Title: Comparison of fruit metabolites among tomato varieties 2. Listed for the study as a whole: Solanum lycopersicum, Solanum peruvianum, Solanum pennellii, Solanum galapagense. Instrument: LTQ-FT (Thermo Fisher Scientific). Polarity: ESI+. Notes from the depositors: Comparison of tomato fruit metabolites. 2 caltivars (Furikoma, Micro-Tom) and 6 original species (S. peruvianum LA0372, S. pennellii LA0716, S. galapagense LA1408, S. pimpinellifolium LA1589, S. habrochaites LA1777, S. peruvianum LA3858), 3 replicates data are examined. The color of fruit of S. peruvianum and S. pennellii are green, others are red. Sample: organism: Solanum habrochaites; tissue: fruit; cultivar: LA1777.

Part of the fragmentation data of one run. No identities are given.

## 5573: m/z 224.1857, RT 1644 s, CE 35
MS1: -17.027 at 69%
178.075 5
182.950 47
189.083 7
193.114 6
196.126 5
196.875 8
198.946 3
200.836 4
207.006 100
208.180 81
210.046 6

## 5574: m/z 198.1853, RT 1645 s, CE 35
83.016 100
83.941 4
96.999 86
100.134 30
107.088 65
121.086 48
124.131 5
125.156 21
135.088 16
156.198 11
163.118 13
181.218 9

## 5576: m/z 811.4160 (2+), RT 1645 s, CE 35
666.190 8
680.373 38
681.555 4
723.045 12
736.938 100
737.910 3
788.674 15
793.576 6
1065.378 3
1066.463 6
1164.486 6
1165.506 14
1166.539 3
1222.533 4

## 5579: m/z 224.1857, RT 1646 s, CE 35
182.921 46
188.111 4
206.135 11
207.092 100
208.079 51

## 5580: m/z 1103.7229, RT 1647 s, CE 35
339.356 12
485.376 16
486.215 14
487.250 18
608.311 18
647.673 22
648.431 12
649.522 11
665.378 61
666.281 100
667.248 76
893.437 11
1045.491 35
1085.486 77

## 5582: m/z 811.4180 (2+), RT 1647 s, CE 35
666.218 10
679.841 7
680.507 41
722.753 9
728.042 5
736.929 100
737.920 6
788.503 22
793.583 7
1066.439 6
1164.523 7
1165.560 13
1166.539 5
1222.535 6

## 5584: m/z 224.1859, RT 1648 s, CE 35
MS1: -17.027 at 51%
161.124 5
183.100 20
189.197 5
193.122 3
196.781 11
207.146 100
208.143 49

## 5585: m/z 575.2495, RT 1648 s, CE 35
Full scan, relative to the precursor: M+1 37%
203.248 5
231.250 8
249.058 19
291.275 6
351.046 5
375.019 100
393.032 46
539.143 6
557.109 8

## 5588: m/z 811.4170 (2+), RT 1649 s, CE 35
666.427 12
680.248 36
680.989 11
722.913 10
728.161 4
736.944 100
788.542 17
793.670 6
1065.385 4
1066.412 6
1164.543 7
1165.503 13
1166.536 5
1222.584 6

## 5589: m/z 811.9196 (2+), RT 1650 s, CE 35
666.227 9
666.978 12
680.656 57
681.521 10
723.353 9
736.260 11
737.230 100
737.944 26
788.978 28
794.108 15
1066.455 7
1164.519 7
1165.466 10
1166.548 15

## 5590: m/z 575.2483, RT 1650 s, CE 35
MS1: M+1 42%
203.128 5
231.146 7
249.154 17
273.173 4
291.233 7
351.015 6
375.023 100
393.005 35
521.109 4
538.859 5
557.379 8

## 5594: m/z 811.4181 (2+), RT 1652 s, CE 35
666.434 17
680.179 52
680.947 21
722.990 16
727.815 6
736.723 100
737.425 39
788.506 24
794.012 10
1066.395 8
1164.440 8
1165.501 22
1166.540 6
1222.595 9

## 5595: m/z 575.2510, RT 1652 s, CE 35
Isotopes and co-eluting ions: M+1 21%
203.127 7
231.089 6
249.135 25
273.001 8
291.217 9
351.055 6
375.057 100
392.964 39
521.212 6
539.036 8
545.150 4
557.113 7

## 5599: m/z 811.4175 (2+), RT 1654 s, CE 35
666.140 9
680.332 39
722.915 10
728.001 4
736.912 100
737.984 6
788.225 10
788.920 5
793.655 9
1066.464 4
1164.547 6
1165.521 14
1166.548 4
1222.480 8

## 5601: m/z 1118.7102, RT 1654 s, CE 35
939.346 23
956.580 26
977.209 64
1019.654 39
1082.549 38
1086.492 22
1100.786 100

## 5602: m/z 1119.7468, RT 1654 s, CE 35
570.606 100
637.439 36
669.561 31
767.785 33
775.362 13
795.948 23
853.323 46
957.078 18
1008.553 46
1055.469 49
1083.458 47
1100.974 39

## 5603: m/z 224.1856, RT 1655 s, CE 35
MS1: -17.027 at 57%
158.923 3
160.977 5
178.137 6
183.022 51
196.162 6
197.030 9
206.103 11
207.135 100
208.151 87
209.979 8
215.165 7

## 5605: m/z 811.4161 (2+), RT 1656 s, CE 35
666.273 15
679.796 13
680.529 80
722.809 14
728.045 7
736.765 100
737.605 43
788.500 21
793.553 13
1066.507 8
1164.522 9
1165.480 22
1166.534 7
1222.532 9

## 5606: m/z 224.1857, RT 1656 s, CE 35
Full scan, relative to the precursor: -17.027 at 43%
183.022 56
196.146 6
196.897 5
200.920 3
207.165 100
208.141 64
209.893 5

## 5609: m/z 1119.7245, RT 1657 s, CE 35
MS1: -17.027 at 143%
715.666 100
742.431 24
797.075 48
807.183 27
887.827 25
913.212 18
957.561 37
1101.709 54

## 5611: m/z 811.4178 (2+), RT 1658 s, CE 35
666.230 11
679.813 6
680.457 41
722.805 10
727.974 4
736.956 100
737.953 5
788.252 13
789.047 6
793.641 8
1066.462 6
1164.650 8
1165.589 15
1222.569 6

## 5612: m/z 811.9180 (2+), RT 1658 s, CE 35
666.514 15
680.160 22
680.955 47
723.269 18
736.633 30
737.427 100
788.944 23
794.145 12
1066.486 6
1067.435 7
1165.482 9
1166.514 15
1222.689 5
1223.584 6

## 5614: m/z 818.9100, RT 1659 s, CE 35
472.256 7
665.995 16
679.796 27
680.427 24
722.636 12
736.589 59
737.370 6
744.532 14
777.832 36
778.516 26
786.573 100
787.430 19
800.749 10
801.532 16

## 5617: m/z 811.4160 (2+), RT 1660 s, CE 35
666.188 13
679.979 18
680.624 41
722.812 11
728.193 8
736.757 100
737.485 36
788.519 24
793.667 11
1066.461 7
1164.748 10
1165.578 16
1166.557 5
1222.561 8

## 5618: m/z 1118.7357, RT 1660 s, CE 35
434.079 66
449.330 17
483.381 27
486.501 27
565.468 20
609.411 100
776.481 9
959.962 29
1025.658 52
1027.595 29
1071.373 35
1086.200 47
1100.596 59

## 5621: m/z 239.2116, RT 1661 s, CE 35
133.077 6
161.114 4
169.168 6
173.149 4
177.077 5
179.141 5
185.145 6
193.049 6
198.138 4
203.151 14
208.076 26
209.091 5
211.255 9
221.100 100

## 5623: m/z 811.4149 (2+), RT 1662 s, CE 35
666.336 18
680.248 55
681.112 20
722.870 12
728.108 7
736.774 100
737.495 37
788.477 24
793.688 16
1066.489 8
1164.654 11
1165.548 19
1166.480 7
1222.571 10

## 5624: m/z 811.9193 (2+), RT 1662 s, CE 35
666.959 8
680.163 22
680.946 48
722.708 5
723.372 11
736.644 33
737.446 100
788.998 26
793.724 6
794.495 12
1067.495 7
1165.493 12
1166.543 16
1223.538 8

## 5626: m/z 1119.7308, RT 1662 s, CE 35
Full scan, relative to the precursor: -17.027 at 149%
518.437 16
841.536 12
908.360 40
939.516 28
971.755 66
1101.571 100
1102.583 35

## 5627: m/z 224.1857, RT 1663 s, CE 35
154.088 3
161.088 5
182.920 18
189.042 4
189.999 3
195.983 7
197.002 13
206.207 7
207.192 100
208.184 66
210.196 4

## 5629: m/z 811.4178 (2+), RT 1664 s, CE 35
666.261 14
680.362 55
681.495 5
723.032 19
728.092 5
736.927 100
737.923 6
788.513 21
793.508 7
1066.446 6
1164.746 11
1165.583 13
1166.562 6
1222.623 7

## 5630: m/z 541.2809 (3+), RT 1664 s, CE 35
491.316 10
497.838 5
509.704 8
525.758 6
680.088 5
736.541 100

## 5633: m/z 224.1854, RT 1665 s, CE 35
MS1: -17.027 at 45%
154.118 4
161.121 9
178.009 6
182.957 62
189.120 6
190.195 3
196.154 4
196.924 4
206.217 12
207.161 100
208.150 95
209.961 9

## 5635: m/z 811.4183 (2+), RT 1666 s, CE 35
666.333 11
680.241 35
680.924 15
722.812 9
723.522 4
736.922 100
738.055 5
788.588 18
793.651 8
1066.434 6
1164.515 7
1165.499 15
1166.557 4
1222.521 6

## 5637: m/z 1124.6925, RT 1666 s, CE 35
995.584 7
1038.654 4
1065.668 13
1066.593 100
1067.583 6
1096.695 4
1106.607 22

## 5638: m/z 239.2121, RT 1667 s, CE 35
161.124 6
175.030 5
183.076 3
193.225 7
203.145 24
208.209 18
221.225 100

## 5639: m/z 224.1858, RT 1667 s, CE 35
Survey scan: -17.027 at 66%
154.069 4
161.010 6
183.060 28
189.015 3
196.172 4
207.118 100
208.167 53
210.032 3

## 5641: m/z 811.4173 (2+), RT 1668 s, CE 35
666.247 15
680.253 50
680.933 16
722.787 14
736.806 100
737.469 36
788.475 28
794.062 8
802.194 6
995.402 6
1065.472 5
1164.490 8
1165.521 21
1222.503 9

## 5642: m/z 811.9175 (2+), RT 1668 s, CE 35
666.082 6
666.846 10
680.211 24
680.984 44
723.389 14
736.664 31
737.444 100
789.016 24
793.935 6
794.654 6
1164.623 6
1165.540 8
1166.535 18
1223.542 6

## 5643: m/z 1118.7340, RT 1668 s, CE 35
580.289 33
646.233 42
761.477 29
956.076 54
999.339 27
1028.579 83
1040.667 88
1074.416 20
1086.374 100
1100.708 86
1101.427 37

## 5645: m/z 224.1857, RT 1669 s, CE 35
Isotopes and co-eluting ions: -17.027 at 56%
161.083 4
178.140 3
182.911 47
189.051 4
193.172 4
196.002 5
196.834 5
207.023 100
207.989 77

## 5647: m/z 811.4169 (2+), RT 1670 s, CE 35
666.507 12
680.258 47
680.967 12
722.759 14
723.551 5
736.741 100
737.435 30
788.523 26
794.007 8
1066.423 8
1164.484 6
1165.520 19
1166.650 5
1222.553 7

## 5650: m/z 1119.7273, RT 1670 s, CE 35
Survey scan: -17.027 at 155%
563.795 54
594.241 17
655.406 36
720.348 37
795.895 76
925.760 30
1065.985 88
1098.882 100
1101.798 61

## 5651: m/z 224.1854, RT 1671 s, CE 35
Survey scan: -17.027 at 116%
161.159 5
178.105 6
183.053 29
187.208 3
189.071 5
190.016 3
192.974 8
196.873 12
198.961 8
207.187 100
208.116 73
215.173 4

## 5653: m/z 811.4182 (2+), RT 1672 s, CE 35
666.256 9
680.215 36
680.976 12
722.848 12
728.113 5
736.915 100
737.900 7
788.288 13
789.071 6
793.628 9
1066.444 6
1164.505 5
1165.444 14
1222.536 6

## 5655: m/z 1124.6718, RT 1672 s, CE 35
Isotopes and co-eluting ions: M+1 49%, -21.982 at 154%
995.559 7
1038.671 5
1065.808 18
1066.648 100
1067.621 5
1096.579 4
1106.514 28

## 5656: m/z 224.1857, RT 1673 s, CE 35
142.148 3
159.203 5
161.036 4
183.015 46
195.020 5
196.058 5
197.078 10
199.091 3
207.189 82
208.137 100

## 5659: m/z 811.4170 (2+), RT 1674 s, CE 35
666.624 12
679.913 14
680.521 46
722.988 16
736.827 100
737.508 25
788.607 18
793.617 10
1065.540 5
1066.463 7
1164.427 9
1165.507 22
1166.507 6
1222.550 7

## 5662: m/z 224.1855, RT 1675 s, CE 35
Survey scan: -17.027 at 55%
164.077 3
178.066 5
182.942 25
196.221 3
197.011 4
199.091 4
207.168 100
208.148 50

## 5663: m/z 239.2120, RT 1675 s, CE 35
108.937 9
133.041 11
179.132 18
181.121 8
182.202 11
194.205 9
195.000 14
203.171 38
204.134 15
208.166 14
210.936 15
218.126 25
221.169 100
227.209 11

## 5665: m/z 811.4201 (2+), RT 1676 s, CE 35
666.244 12
666.989 4
680.003 17
680.606 40
722.956 16
728.080 5
736.935 100
788.496 21
793.674 7
1066.581 6
1164.539 7
1165.546 13
1166.629 4
1222.608 6

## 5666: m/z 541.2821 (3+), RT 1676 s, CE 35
491.333 15
497.875 4
509.677 10
525.613 6
680.021 6
736.519 100

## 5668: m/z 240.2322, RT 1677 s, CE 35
70.039 100

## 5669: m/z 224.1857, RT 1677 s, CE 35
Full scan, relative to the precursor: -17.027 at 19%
160.958 5
178.033 4
182.983 75
193.141 4
196.085 4
196.882 4
200.877 3
207.070 100
208.129 69

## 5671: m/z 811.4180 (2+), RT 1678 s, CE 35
666.192 9
680.237 38
680.985 14
722.798 9
728.242 4
736.932 100
737.869 5
788.324 11
789.068 7
793.656 8
1066.459 6
1164.460 6
1165.509 15
1222.603 6

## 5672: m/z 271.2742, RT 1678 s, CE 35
254.232 100

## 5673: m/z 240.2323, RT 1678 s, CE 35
70.060 100

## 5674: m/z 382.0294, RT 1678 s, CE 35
313.315 12
313.978 100

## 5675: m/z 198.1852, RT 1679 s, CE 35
67.022 28
81.083 87
84.109 7
93.095 80
96.101 12
99.056 3
107.135 100
111.052 83
135.135 18
142.157 18
152.079 6
154.151 3
180.157 25
181.149 12

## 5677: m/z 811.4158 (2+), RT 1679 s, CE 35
666.151 11
680.229 51
680.933 13
722.988 16
728.227 7
736.770 100
737.472 34
788.490 24
794.137 5
1066.419 7
1164.483 9
1165.480 20
1166.487 5
1222.471 7

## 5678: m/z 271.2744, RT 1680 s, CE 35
254.244 100

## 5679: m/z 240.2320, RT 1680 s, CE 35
70.062 100

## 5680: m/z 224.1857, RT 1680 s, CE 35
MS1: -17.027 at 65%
178.006 5
183.047 39
197.136 6
206.224 16
207.114 100
208.026 55

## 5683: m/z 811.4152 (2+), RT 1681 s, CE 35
666.240 16
680.366 60
722.755 15
728.472 4
736.437 30
737.040 100
788.351 22
788.967 5
793.674 8
1065.444 5
1066.496 8
1164.521 11
1165.530 17
1222.540 7

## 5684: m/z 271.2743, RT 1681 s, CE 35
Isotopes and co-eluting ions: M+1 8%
254.255 100

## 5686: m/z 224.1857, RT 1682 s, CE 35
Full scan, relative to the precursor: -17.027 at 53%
153.124 4
161.094 6
183.008 58
188.160 5
189.027 7
193.168 5
196.953 9
199.173 5
200.852 3
206.158 8
207.069 69
208.040 100
210.050 3
215.165 4

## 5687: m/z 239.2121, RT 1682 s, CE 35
94.975 10
151.126 19
166.198 16
167.195 10
177.166 17
193.164 10
195.188 27
197.873 8
201.107 17
202.029 12
203.257 27
211.082 17
219.117 9
221.090 100

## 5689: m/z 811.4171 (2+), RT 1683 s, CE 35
666.331 14
679.890 13
680.613 45
722.989 15
736.894 100
738.002 6
788.520 21
793.598 8
794.477 4
1066.488 6
1164.627 8
1165.481 18
1166.469 5
1222.521 8

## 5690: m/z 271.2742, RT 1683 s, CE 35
254.285 100

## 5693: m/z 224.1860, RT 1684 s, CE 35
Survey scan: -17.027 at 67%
156.141 4
160.917 6
164.938 4
178.197 4
182.962 99
192.927 4
196.124 10
197.086 10
200.833 4
206.244 25
207.099 70
208.075 100
210.145 7

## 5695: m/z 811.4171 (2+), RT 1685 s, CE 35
666.239 11
680.216 35
681.039 11
722.769 8
723.498 5
736.962 100
788.282 11
788.987 7
794.069 4
1066.516 7
1164.646 6
1165.607 12
1166.516 5
1222.531 8

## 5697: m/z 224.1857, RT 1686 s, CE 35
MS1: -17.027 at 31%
160.057 7
161.056 6
182.989 50
193.205 11
197.069 9
200.799 5
207.101 100
208.160 72
209.975 5

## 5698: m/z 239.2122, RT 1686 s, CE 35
133.155 32
161.973 7
168.071 8
183.131 7
194.168 6
195.104 7
197.046 9
204.126 10
206.917 12
208.174 38
211.102 18
215.855 6
218.956 9
221.145 100

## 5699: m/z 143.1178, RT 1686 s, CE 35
71.049 3
97.035 6
102.062 17
115.132 3
124.990 100
133.999 5

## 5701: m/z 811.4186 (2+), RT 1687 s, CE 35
665.973 6
666.595 10
680.376 57
723.083 14
727.819 5
736.840 100
737.622 23
788.501 21
793.651 10
1066.407 6
1164.535 8
1165.485 19
1166.532 5
1222.539 9

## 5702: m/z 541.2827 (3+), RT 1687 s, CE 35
491.336 14
497.868 4
509.712 10
525.648 7
680.064 5
736.507 100

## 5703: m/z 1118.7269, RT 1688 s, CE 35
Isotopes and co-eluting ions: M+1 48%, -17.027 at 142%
755.415 79
768.518 100
891.092 53
907.256 48
1070.127 39
1101.052 69

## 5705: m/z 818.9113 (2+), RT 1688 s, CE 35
665.990 27
680.059 84
722.594 21
736.254 58
737.060 47
744.597 25
777.774 60
778.631 40
786.368 100
787.012 82
801.498 25
1164.466 56
1165.468 26
1221.587 26

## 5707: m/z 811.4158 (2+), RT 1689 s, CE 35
666.224 14
680.226 50
680.917 10
722.724 11
736.774 100
737.460 30
788.495 22
793.645 10
995.558 4
1066.421 10
1164.424 7
1165.471 21
1166.493 6
1222.585 6

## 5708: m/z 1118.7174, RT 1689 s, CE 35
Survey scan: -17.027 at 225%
600.330 15
623.216 21
764.013 13
793.028 13
887.114 89
926.612 33
955.939 43
1068.259 100

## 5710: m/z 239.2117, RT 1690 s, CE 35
112.056 20
115.039 7
132.981 16
174.986 8
181.214 16
192.234 16
193.177 8
203.242 30
204.141 10
208.085 49
208.938 9
211.096 7
221.046 100
230.054 24

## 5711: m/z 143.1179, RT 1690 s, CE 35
97.119 6
101.953 22
125.048 100
134.000 4

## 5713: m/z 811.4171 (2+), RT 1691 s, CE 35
666.166 12
679.838 7
680.463 53
722.772 11
728.182 8
736.768 100
737.474 33
788.496 21
793.615 11
802.108 6
1066.490 8
1164.466 10
1165.533 20
1222.478 8

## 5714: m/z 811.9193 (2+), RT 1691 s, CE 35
666.936 8
680.173 20
680.946 42
723.570 12
736.644 29
737.495 100
788.994 28
793.916 7
794.535 8
802.514 5
1067.497 7
1165.501 11
1166.532 14
1223.451 7

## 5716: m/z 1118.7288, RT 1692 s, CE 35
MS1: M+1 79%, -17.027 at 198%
534.998 26
647.404 53
682.297 19
920.769 14
927.431 72
1069.281 100
1086.356 21
1100.589 18

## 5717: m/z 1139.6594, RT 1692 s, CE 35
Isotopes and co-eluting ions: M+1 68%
1010.562 5
1053.440 3
1081.569 100
1082.510 3
1121.550 39

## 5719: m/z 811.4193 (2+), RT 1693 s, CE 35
666.231 14
680.250 55
680.969 16
722.859 12
736.770 100
737.528 31
788.539 26
793.302 6
794.108 8
1066.419 7
1164.677 9
1165.578 19
1166.489 7
1222.508 9

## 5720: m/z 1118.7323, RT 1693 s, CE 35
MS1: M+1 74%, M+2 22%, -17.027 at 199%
406.453 100
617.383 44
688.210 30
908.797 74
956.460 48
1086.143 74

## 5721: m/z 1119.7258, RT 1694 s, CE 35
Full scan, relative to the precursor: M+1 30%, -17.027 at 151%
405.004 69
500.387 38
649.603 37
778.431 29
782.523 55
900.711 100
957.187 16
1000.401 80
1091.588 45
1101.400 21

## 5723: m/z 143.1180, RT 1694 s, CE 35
97.047 5
102.008 21
122.020 3
125.007 100

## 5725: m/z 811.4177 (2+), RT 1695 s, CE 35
666.237 13
680.202 47
680.944 17
722.848 13
736.775 100
737.445 28
788.509 22
793.248 5
793.946 8
1066.392 6
1164.627 9
1165.520 14
1166.426 5
1222.500 7
